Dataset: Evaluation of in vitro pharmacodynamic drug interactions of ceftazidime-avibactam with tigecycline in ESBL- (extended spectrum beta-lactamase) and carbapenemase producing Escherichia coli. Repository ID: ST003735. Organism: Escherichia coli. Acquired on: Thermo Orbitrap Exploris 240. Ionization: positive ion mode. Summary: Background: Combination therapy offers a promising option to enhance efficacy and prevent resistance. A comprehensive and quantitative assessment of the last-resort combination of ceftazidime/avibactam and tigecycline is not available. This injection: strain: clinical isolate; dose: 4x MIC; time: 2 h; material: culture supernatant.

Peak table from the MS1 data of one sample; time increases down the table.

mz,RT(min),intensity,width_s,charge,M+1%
260.1603,6.79,4.7e6,5,1,12
200.1140,6.79,2.9e6,5,-,-
375.2235,6.79,1.5e6,5,-,-
535.2271,6.79,1.3e6,14,-,-
282.1421,6.79,1.2e6,6,-,-
171.1127,6.79,1.0e6,14,-,-
431.2497,6.79,9.1e5,6,-,-
519.2530,6.81,3.5e6,7,1,21
68.0493,6.81,6.6e5,8,-,-
514.1717,6.81,6.6e5,8,-,-
461.2601,6.82,5.4e6,6,1,22
228.1453,6.82,4.8e6,7,1,10
275.2075,6.82,3.6e6,44,1,17
330.2020,6.82,3.1e6,6,1,18
228.4173,6.82,1.4e6,20,-,-
199.1439,6.82,1.1e6,5,-,-
296.1577,6.82,1.0e6,6,-,-
651.3699,6.82,7.7e5,6,-,-
483.2420,6.82,7.2e5,5,-,-
121.0871,6.84,8.8e6,14,-,-
86.0963,6.84,7.5e6,9,-,-
274.1759,6.84,7.0e6,6,1,16
70.0633,6.84,1.8e6,5,-,-
376.1897,6.84,1.2e6,6,-,-
570.3238,6.84,9.6e5,8,-,-
313.1325,6.84,8.9e5,8,-,-
339.1658,6.84,8.6e5,5,-,-
211.1052,6.84,8.6e5,5,-,-
568.3086,6.84,8.5e5,8,-,-
70.0573,6.84,6.8e5,19,-,-
286.2122,6.86,4.6e6,7,1,15
365.1791,6.86,2.5e6,8,1,15
412.1895,6.86,1.3e6,6,-,-
71.0620,6.86,9.4e5,12,-,-
417.2341,6.86,8.3e5,6,-,-
303.1313,6.86,6.4e5,6,-,-
318.1445,6.87,5.1e6,10,1,19
572.3284,6.87,2.6e6,8,1,40
185.1647,6.87,1.8e6,6,-,-
555.3127,6.87,1.1e6,11,-,-
228.4192,6.87,8.8e5,11,-,-
724.3841,6.87,7.6e5,5,-,-
623.3387,6.87,7.2e5,5,-,-
561.2912,6.87,7.2e5,5,-,-
645.4169,6.87,6.6e5,6,-,-
640.3542,6.89,7.2e6,5,1,29
741.3995,6.89,6.1e6,4,1,36
398.1684,6.89,4.2e6,7,1,23
702.4021,6.89,3.8e6,5,1,33
213.1596,6.89,3.8e6,6,-,-
475.2758,6.89,3.6e6,6,1,22
361.2095,6.89,1.2e6,5,-,-
517.2973,6.89,1.0e6,6,-,-
677.3490,6.89,1.0e6,6,-,-
182.0810,6.89,9.6e5,7,-,-
746.4281,6.89,9.6e5,6,-,-
381.1529,6.89,9.4e5,7,-,-
247.1285,6.89,7.5e5,5,-,-
574.3442,6.89,7.1e5,5,-,-
424.2075,6.90,8.1e6,6,1,24
86.0949,6.90,1.0e6,6,-,-
116.0732,6.92,8.5e6,7,-,-
717.4019,6.92,5.4e6,6,1,32
116.0741,6.92,4.8e6,20,-,-
116.0532,6.92,4.7e6,8,-,-
458.1918,6.92,3.9e6,6,1,24
143.1177,6.92,2.9e6,11,-,-
116.0890,6.92,2.0e6,6,-,-
195.0875,6.92,1.9e6,15,-,-
74.0784,6.92,1.2e6,15,-,-
116.0541,6.93,3.3e6,5,-,-
116.0761,6.93,2.8e6,6,-,-
116.0807,6.93,1.7e6,4,-,-
739.3837,6.93,1.3e6,5,-,-
68.0493,6.93,9.8e5,8,-,-
380.1790,6.95,4.9e6,6,1,22
116.0874,6.95,4.7e6,6,-,-
715.3860,6.95,4.2e6,4,1,40
396.1528,6.95,1.6e6,6,-,-
700.3863,6.95,1.5e6,7,1,32
515.2816,6.95,1.4e6,5,-,-
271.1287,6.95,1.2e6,6,-,-
272.1603,6.96,8.7e6,6,1,12
71.0689,6.96,5.4e6,7,-,-
346.1970,6.96,3.6e6,6,-,-
240.1341,6.96,1.8e6,8,1,13
744.4125,6.96,1.8e6,5,1,42
570.3123,6.96,1.5e6,5,1,44
503.2707,6.96,1.3e6,6,-,-
425.1796,6.96,7.8e5,15,-,-
412.2190,6.96,6.3e5,14,-,-
384.1549,6.98,6.0e5,4,-,-
275.1236,7.00,1.9e6,5,-,-
442.1970,7.00,1.7e6,5,1,28
451.2185,7.00,1.1e6,5,-,-
151.0616,7.00,6.2e5,66,-,-
187.1076,7.01,3.5e6,20,-,-
366.1769,7.01,2.2e6,7,1,22
513.2373,7.01,8.2e5,6,-,-
186.0872,7.01,6.1e5,4,-,-
237.0869,7.03,8.3e6,10,1,12
400.2189,7.03,2.0e6,9,-,-
402.2134,7.03,1.9e6,7,1,22
507.2446,7.03,1.5e6,25,-,-
495.2446,7.04,2.4e6,5,1,33
409.2056,7.04,1.8e6,15,-,-
431.2499,7.04,9.4e5,10,1,21
177.1022,7.04,7.8e5,5,-,-
279.1373,7.06,7.9e6,6,1,10
281.1606,7.06,2.9e6,7,1,17
599.3392,7.06,1.5e6,13,-,-
491.2531,7.06,1.1e6,6,1,15
246.1447,7.07,1.6e6,6,-,-
509.2604,7.07,1.1e6,6,1,28
116.0870,7.07,9.6e5,7,-,-
378.1692,7.09,3.7e6,6,1,15
267.1338,7.09,1.4e6,7,-,-
317.1816,7.09,6.6e5,6,-,-
212.1393,7.09,6.5e5,6,-,-
374.1921,7.09,6.3e5,8,-,-
446.1896,7.09,6.2e5,6,-,-
382.1972,7.10,3.4e6,7,1,21
217.1182,7.10,1.8e6,18,1,9
459.2558,7.10,8.9e5,5,-,-
310.1760,7.10,8.7e5,9,-,-
339.1662,7.10,7.8e5,6,-,-
302.1821,7.12,1.3e6,6,1,11
477.2372,7.12,1.1e6,9,1,28
417.1801,7.12,9.4e5,5,-,-
566.2926,7.12,9.1e5,6,1,30
334.1971,7.12,8.6e5,6,-,-
104.0528,7.13,1.5e6,13,-,-
470.2608,7.13,8.8e5,6,-,-
173.0920,7.13,8.0e5,7,-,-
256.1655,7.13,7.8e5,30,-,-
353.1819,7.13,6.1e5,5,1,32
272.1968,7.15,6.6e6,6,1,12
399.2349,7.15,4.3e6,11,1,17
496.2874,7.15,1.8e6,11,1,27
513.2816,7.17,4.1e6,9,1,30
371.2288,7.17,1.3e6,6,-,-
230.0923,7.17,1.2e6,13,1,15
489.2552,7.17,1.1e6,19,-,-
358.1607,7.18,1.6e6,6,1,15
313.1215,7.18,1.4e6,7,-,-
463.2160,7.18,1.3e6,8,1,24
321.1685,7.18,1.3e6,5,-,-
356.1452,7.18,8.3e5,9,-,-
228.4179,7.20,6.7e5,21,-,-
143.1178,7.21,2.6e6,7,1,9
171.1127,7.21,1.3e6,7,-,-
523.2394,7.21,1.2e6,6,-,-
189.1175,7.21,7.2e5,8,-,-
557.2601,7.23,6.3e6,6,1,40
70.0638,7.23,3.8e6,6,-,-
280.1314,7.23,2.7e6,5,-,-
220.1309,7.23,1.7e6,8,-,-
301.1154,7.23,1.1e6,6,-,-
69.7839,7.23,9.3e5,6,-,-
622.3078,7.23,6.1e5,5,-,-
201.1233,7.24,4.9e6,9,-,-
568.2971,7.24,1.0e6,7,1,29
60.0433,7.24,8.9e5,9,-,-
665.3500,7.24,6.1e5,7,-,-
607.3080,7.26,8.1e5,5,-,-
329.1818,7.27,5.4e6,6,1,18
447.2447,7.27,4.0e6,6,1,21
571.4172,7.27,2.9e6,8,1,38
692.3606,7.27,2.1e6,5,1,39
251.1137,7.27,1.2e6,7,-,-
475.2396,7.27,9.4e5,6,-,-
538.2870,7.27,6.5e5,4,-,-
260.1605,7.29,1.8e6,6,-,-
302.1709,7.29,1.2e6,18,-,-
285.1014,7.29,8.8e5,7,-,-
276.1341,7.29,8.5e5,5,-,-
360.1550,7.29,8.3e5,6,1,24
404.2268,7.30,1.8e6,6,1,18
190.1207,7.30,1.6e6,5,-,-
594.3605,7.30,1.3e6,6,1,30
305.1131,7.30,1.1e6,5,-,-
291.1551,7.30,7.8e5,8,-,-
272.1968,7.32,6.1e6,6,1,10
452.1906,7.32,3.6e6,5,1,16
626.3503,7.32,3.5e6,7,1,39
613.3664,7.32,2.2e6,5,1,36
357.2131,7.32,1.7e6,13,1,22
795.4715,7.32,1.3e6,5,1,46
304.1689,7.32,1.3e6,6,-,-
498.1385,7.32,9.1e5,5,-,-
383.2412,7.32,8.3e5,9,-,-
304.1867,7.32,7.9e5,6,-,-
527.2819,7.34,1.4e6,23,-,-
303.2024,7.34,7.6e5,7,-,-
358.2084,7.34,7.3e5,9,-,-
283.1262,7.35,2.6e6,7,1,14
410.2033,7.35,1.8e6,5,1,17
173.0920,7.35,1.6e6,5,-,-
468.2815,7.35,1.4e6,7,1,24
175.0899,7.35,1.2e6,4,-,-
385.2194,7.35,1.1e6,6,1,14
373.2082,7.35,9.1e5,8,-,-
274.1761,7.35,7.7e5,10,-,-
199.1077,7.35,6.0e5,9,-,-
192.0866,7.37,2.9e6,10,1,7
197.1284,7.37,2.3e6,8,1,14
331.2087,7.37,1.3e6,6,1,16
330.0595,7.37,9.5e5,5,-,-
500.3551,7.37,8.4e5,7,-,-
353.1818,7.37,8.4e5,8,-,-
543.2636,7.37,6.2e5,5,-,-
242.1499,7.38,9.5e5,6,-,-
521.2815,7.38,6.6e5,5,-,-
471.2558,7.40,3.0e6,12,1,21
401.2870,7.40,2.6e6,6,1,29
493.2379,7.40,1.0e6,11,-,-
506.3333,7.40,6.8e5,7,1,31
526.3231,7.41,2.3e6,11,1,27
371.2287,7.41,2.3e6,6,1,18
120.0654,7.41,2.2e6,35,-,-
90.0549,7.41,2.0e6,36,-,-
454.3022,7.41,9.6e5,12,-,-
154.0862,7.41,7.4e5,17,-,-
550.3080,7.41,6.2e5,7,-,-
460.3127,7.43,5.3e6,5,1,22
312.1528,7.43,2.5e6,5,-,-
74.0599,7.43,1.4e6,3,-,-
143.0814,7.43,1.1e6,9,-,-
502.2869,7.43,9.4e5,4,-,-
440.2137,7.43,9.4e5,6,-,-
552.3023,7.43,8.2e5,4,-,-
119.0489,7.43,6.0e5,4,-,-
581.3288,7.44,4.3e6,4,1,30
338.1709,7.44,4.1e6,6,1,13
509.2117,7.44,3.8e6,4,1,20
299.1001,7.44,3.0e6,5,-,-
489.3027,7.44,2.5e6,4,1,21
271.1531,7.44,1.1e6,4,-,-
629.3285,7.44,1.1e6,4,-,-
438.1746,7.44,9.6e5,4,-,-
425.1795,7.44,8.8e5,4,-,-
565.2377,7.44,7.0e5,5,-,-
570.3243,7.44,7.0e5,6,-,-
201.1233,7.46,6.4e6,6,1,10
183.1127,7.46,5.3e6,6,1,9
452.1904,7.46,4.1e6,7,1,20
376.1268,7.46,3.3e6,5,1,22
285.1014,7.46,1.1e6,5,1,24
241.1158,7.46,1.0e6,5,-,-
373.2808,7.46,9.7e5,13,1,22
275.1388,7.46,7.2e5,6,-,-
293.1626,7.46,6.8e5,5,-,-
155.1178,7.46,5.9e5,7,-,-
513.1721,7.48,5.1e6,3,-,-
366.0825,7.48,2.4e6,3,-,-
74.0599,7.48,1.8e6,5,-,-
584.2089,7.48,1.6e6,4,-,-
219.1407,7.48,1.1e6,6,-,-
221.1376,7.48,9.5e5,7,-,-
585.1120,7.48,6.8e5,4,-,-
295.0455,7.49,8.2e6,5,1,10
622.1646,7.49,3.0e6,3,1,32
521.1172,7.49,2.5e6,3,-,-
323.0573,7.49,2.4e6,7,1,17
346.1971,7.49,2.3e6,6,1,23
265.0350,7.49,1.9e6,4,-,-
490.1462,7.49,1.2e6,7,1,18
219.1274,7.49,8.5e5,7,-,-
384.1530,7.49,6.5e5,5,-,-
183.0844,7.51,7.4e6,12,1,4
345.1443,7.51,6.6e6,6,1,20
188.1012,7.51,3.0e6,7,-,-
123.0440,7.51,1.7e6,12,1,10
514.0751,7.51,1.2e6,4,1,15
714.1906,7.51,7.2e5,4,-,-
136.0756,7.52,6.7e6,10,1,9
147.0440,7.52,1.9e6,12,-,-
210.0640,7.52,1.1e6,4,-,-
119.0490,7.52,1.0e6,10,-,-
171.0746,7.52,6.4e5,12,-,-
420.1530,7.54,6.0e6,6,1,19
259.0924,7.54,2.7e6,5,1,8
440.1661,7.54,2.5e6,5,1,18
555.1332,7.54,2.1e6,5,-,-
458.1088,7.54,1.6e6,6,1,20
333.0846,7.54,1.5e6,5,1,14
62.0599,7.54,1.4e6,8,-,-
517.1772,7.54,1.3e6,5,-,-
297.0483,7.54,1.1e6,5,-,-
284.1005,7.54,7.1e5,4,-,-
335.0041,7.55,5.7e6,6,1,13
382.1374,7.55,3.9e6,5,1,18
372.9600,7.55,1.9e6,6,1,8
593.0888,7.55,1.1e6,5,1,22
86.0599,7.55,9.9e5,4,-,-
420.0933,7.55,8.4e5,6,-,-
631.0444,7.55,6.6e5,4,-,-
87.0439,7.57,1.3e6,4,-,-
104.0705,7.58,6.0e6,6,1,4
570.3240,7.58,2.0e6,6,1,26
329.0299,7.58,6.3e5,6,-,-
239.1542,7.60,2.0e6,4,-,-
400.2012,7.60,1.4e6,4,-,-
122.9244,7.60,1.2e6,6,-,-
473.2271,7.60,1.1e6,5,-,-
612.3343,7.60,8.2e5,24,1,45
439.2428,7.60,6.1e5,6,-,-
435.2712,7.62,7.0e6,6,1,21
407.2652,7.62,6.2e6,7,1,25
281.1009,7.62,5.1e6,5,1,10
292.1169,7.62,3.1e6,4,-,-
164.0916,7.62,1.7e6,4,-,-
445.2210,7.62,1.6e6,6,1,25
244.2131,7.62,1.2e6,5,-,-
254.1611,7.62,1.1e6,4,-,-
379.0070,7.62,9.1e5,6,-,-
278.1974,7.62,7.0e5,3,-,-
146.0811,7.62,6.9e5,4,-,-
89.0709,7.62,6.6e5,3,-,-
424.2079,7.62,6.5e5,7,1,18
265.0350,7.63,2.5e6,5,1,9
212.8423,7.63,7.8e5,6,-,-
348.9963,7.63,6.0e5,3,-,-
338.1709,7.65,7.5e5,6,-,-
433.2192,7.66,1.3e6,15,-,-
411.2366,7.66,9.6e5,4,1,22
313.1634,7.66,7.5e5,5,-,-
233.1495,7.68,7.5e6,6,1,12
275.2076,7.68,5.4e6,23,1,12
509.2116,7.68,3.2e6,4,1,23
404.1693,7.68,1.9e6,4,-,-
592.2486,7.68,1.1e6,5,1,22
225.1709,7.68,8.4e5,5,-,-
371.2286,7.68,8.0e5,5,-,-
521.2478,7.68,7.4e5,4,-,-
650.2902,7.68,6.7e5,5,-,-
317.0891,7.68,6.3e5,4,-,-
289.0617,7.69,4.0e6,4,-,-
226.1185,7.69,6.3e5,5,-,-
366.2134,7.71,7.7e6,11,1,19
420.1530,7.71,2.8e6,6,1,19
454.3021,7.71,2.4e6,12,1,22
571.2651,7.71,2.1e6,6,1,29
120.0654,7.71,1.9e6,41,-,-
500.3550,7.71,1.7e6,6,1,28
427.2549,7.71,1.5e6,6,1,26
471.2558,7.71,1.2e6,7,1,16
233.0954,7.71,1.1e6,4,-,-
74.0599,7.71,9.5e5,14,-,-
190.0532,7.71,9.0e5,4,-,-
273.0878,7.71,7.8e5,4,-,-
447.2447,7.72,1.9e6,6,1,21
328.1267,7.72,1.9e6,6,1,18
303.2024,7.72,1.5e6,14,1,17
721.3868,7.72,9.0e5,14,-,-
162.1124,7.72,6.3e5,11,-,-
400.2189,7.72,6.3e5,7,1,18
373.2081,7.74,9.3e5,7,1,18
740.3926,7.74,7.1e5,10,1,46
589.3662,7.74,6.2e5,7,1,25
225.0981,7.75,7.0e6,7,1,8
290.1709,7.75,6.6e6,6,1,12
173.1283,7.75,3.7e6,7,1,9
201.1233,7.75,3.0e6,7,1,13
72.0807,7.77,7.6e6,18,-,-
300.2027,7.77,1.4e6,7,1,16
555.3858,7.77,1.3e6,12,1,31
215.1269,7.77,1.2e6,5,-,-
173.0919,7.77,1.1e6,7,-,-
272.1967,7.78,3.6e6,10,1,13
554.2924,7.78,2.0e6,10,-,-
199.1076,7.78,1.8e6,7,1,9
143.0814,7.78,1.6e6,8,1,8
277.0850,7.78,1.3e6,5,-,-
495.2447,7.78,6.3e5,6,-,-
452.1902,7.80,1.0e6,7,1,17
259.1532,7.80,1.0e6,5,-,-
116.0731,7.80,6.9e5,16,-,-
117.0740,7.82,4.0e6,5,-,-
246.1447,7.82,2.5e6,5,1,13
157.0970,7.82,9.3e5,6,-,-
129.1021,7.82,8.9e5,6,-,-
570.3239,7.83,4.8e6,9,1,29
341.1816,7.83,3.5e6,5,1,16
364.1977,7.83,6.6e5,13,-,-
230.1498,7.85,5.2e6,6,1,11
359.2651,7.85,3.4e6,15,1,20
227.6548,7.85,1.1e6,19,-,-
424.2076,7.85,9.0e5,6,1,18
271.1530,7.85,7.7e5,6,-,-
222.0759,7.86,1.5e6,6,1,15
302.1708,7.86,1.3e6,6,1,14
483.2923,7.89,6.8e6,9,1,24
461.2604,7.89,8.5e5,5,1,16
148.0967,7.89,7.3e5,8,-,-
412.1825,7.89,6.3e5,6,-,-
719.4179,7.91,1.5e6,5,1,33
546.3132,7.91,1.3e6,5,1,24
213.1598,7.91,9.2e5,6,1,13
398.1686,7.91,9.1e5,6,1,24
